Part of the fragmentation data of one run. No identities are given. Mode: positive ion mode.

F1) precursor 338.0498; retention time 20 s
71.034|19
88.059|19
90.056|4
105.086|5
177.033|100
179.030|99
232.031|9
283.034|4
285.031|14

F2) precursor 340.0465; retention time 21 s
71.038|13
73.036|6
88.064|14
90.061|7
177.043|39
179.039|100
181.037|41
232.043|8
234.040|5
285.049|5
287.043|9

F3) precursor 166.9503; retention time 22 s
104.948|50
104.988|25
106.948|75
106.991|100

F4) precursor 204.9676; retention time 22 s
96.921|21
98.922|12
118.062|14
120.962|9
122.928|4
122.965|84
136.942|12
204.968|100

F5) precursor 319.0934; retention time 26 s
94.930|2
136.939|17
138.937|32
218.943|7
220.941|17
236.912|8
274.912|2
319.093|100

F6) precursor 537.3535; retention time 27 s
176.873|1
257.114|1
275.104|1
281.062|3
455.172|2
477.153|1
477.179|8
477.193|7
535.633|2
537.355|100

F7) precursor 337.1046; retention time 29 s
112.898|29
136.975|21
254.924|100
254.980|86
255.062|43
267.998|44
302.045|31

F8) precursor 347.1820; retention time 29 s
59.063|1
94.927|1
127.077|2
136.940|3
136.976|3
138.974|5
166.947|4
180.953|1
182.966|3
201.046|3
261.040|2
265.129|5
286.985|4
287.115|2
301.101|6
347.184|100

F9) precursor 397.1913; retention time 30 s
59.066|15
115.041|21
143.068|35
143.084|17
171.167|13
176.874|19
209.084|98
235.110|22
263.095|24
277.102|32
292.986|25
305.102|34
310.889|26
314.980|34
333.138|35
351.163|100
379.168|28
397.191|70

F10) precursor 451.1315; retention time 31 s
136.938|2
165.034|9
175.014|2
275.080|1
287.123|5
313.123|5
331.124|7
331.133|2
331.149|5
377.104|5
395.101|7
434.207|18
451.128|100

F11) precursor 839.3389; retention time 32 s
425.136|52
453.167|100
839.338|17

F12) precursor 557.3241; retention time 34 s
143.119|12
171.149|100
363.129|13
409.165|4
425.134|7
437.197|16
496.948|9
496.977|4
497.193|20
514.961|4
557.316|12

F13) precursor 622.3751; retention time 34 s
105.071|5
119.083|6
208.131|8
219.176|74
267.122|3
387.178|33
404.204|17
409.165|7
415.209|10
432.228|7
437.181|3
453.170|3
454.168|5
605.225|3
622.372|100

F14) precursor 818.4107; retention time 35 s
119.086|10
281.138|6
387.181|26
404.207|16
415.212|100
432.239|47
818.409|20

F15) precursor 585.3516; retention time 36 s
74.099|5
119.088|7
135.076|5
170.127|6
171.130|14
171.149|100
198.127|46
199.130|37
199.179|75
299.137|8
338.100|14
415.203|21
415.226|6
437.200|33
451.143|16
455.164|10

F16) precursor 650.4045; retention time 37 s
119.085|21
135.081|9
219.174|71
281.137|8
387.179|12
404.204|5
415.208|88
432.236|42
437.189|13
650.406|100

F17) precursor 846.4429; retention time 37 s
119.086|14
135.081|5
281.139|12
415.210|100
432.236|42
846.437|15

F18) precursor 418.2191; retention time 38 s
92.055|4
105.069|6
119.085|83
120.089|63
121.092|17
122.101|6
133.067|4
135.083|15
136.086|11
229.177|4
383.311|9
401.202|10
418.224|100

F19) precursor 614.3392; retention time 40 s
91.056|18
135.081|8
181.101|6
198.127|100
199.131|84
199.182|63
200.134|24
200.182|30
200.237|21
415.248|6
416.197|6
437.194|14
552.135|7
554.090|7
614.337|98

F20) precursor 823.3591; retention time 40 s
409.161|11
437.193|100

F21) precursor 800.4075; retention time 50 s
119.086|11
281.138|8
313.119|14
369.182|66
386.208|30
415.210|100
432.238|27
800.411|19

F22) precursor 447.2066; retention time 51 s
69.038|2
119.087|12
120.089|8
133.103|8
135.081|7
136.082|4
147.119|2
149.094|6
165.031|8
241.064|3
297.130|6
353.188|15
391.139|7
416.217|11
416.237|6
430.230|52
447.205|100

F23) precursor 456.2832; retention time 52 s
59.063|48
60.066|5
88.113|100
119.087|5
156.142|6
439.331|9

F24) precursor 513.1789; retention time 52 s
185.010|3
233.049|5
245.041|3
275.058|2
289.076|2
319.083|8
379.106|11
453.158|45
471.177|3
513.178|100

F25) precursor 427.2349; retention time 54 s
59.063|30
119.086|4
289.225|2
344.983|5
410.301|5
410.319|6
418.803|4
427.233|100

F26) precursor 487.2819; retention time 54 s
59.064|15
88.112|10
88.121|3
89.115|8
102.133|1
119.085|9
120.084|3
320.911|2
487.280|100

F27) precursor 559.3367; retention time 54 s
59.062|8
102.131|3
133.084|3
162.122|3
409.174|6
412.945|3
503.154|59
542.398|6
559.340|100

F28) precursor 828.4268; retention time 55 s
119.087|14
263.126|14
397.199|89
414.228|100
415.214|28
432.236|17
437.192|5
828.425|19

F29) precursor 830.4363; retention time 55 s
119.084|13
281.140|10
343.133|9
397.202|10
398.204|15
399.194|87
414.228|11
415.211|100
416.224|50
432.235|23
432.258|6

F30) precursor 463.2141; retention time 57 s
59.063|27
298.950|3
314.882|1
338.921|1
339.004|1
359.191|3
365.135|3
380.953|2
381.106|4
398.967|1
403.126|2
403.218|2
421.179|2
422.178|18
430.098|2
446.217|3
446.248|1
463.209|100

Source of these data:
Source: Homo sapiens
Study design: Human vitreous was collected during surgery from patients with different eye diseases and profiled for amino acids and lipids. The design compares diagnosis groups: epiretinal membrane, proliferative diabetic retinopathy and retinal detachment. No treatments were applied.
Sample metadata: material: vitreous body; clinical group: epiretinal membrane; method: positive mode
Project: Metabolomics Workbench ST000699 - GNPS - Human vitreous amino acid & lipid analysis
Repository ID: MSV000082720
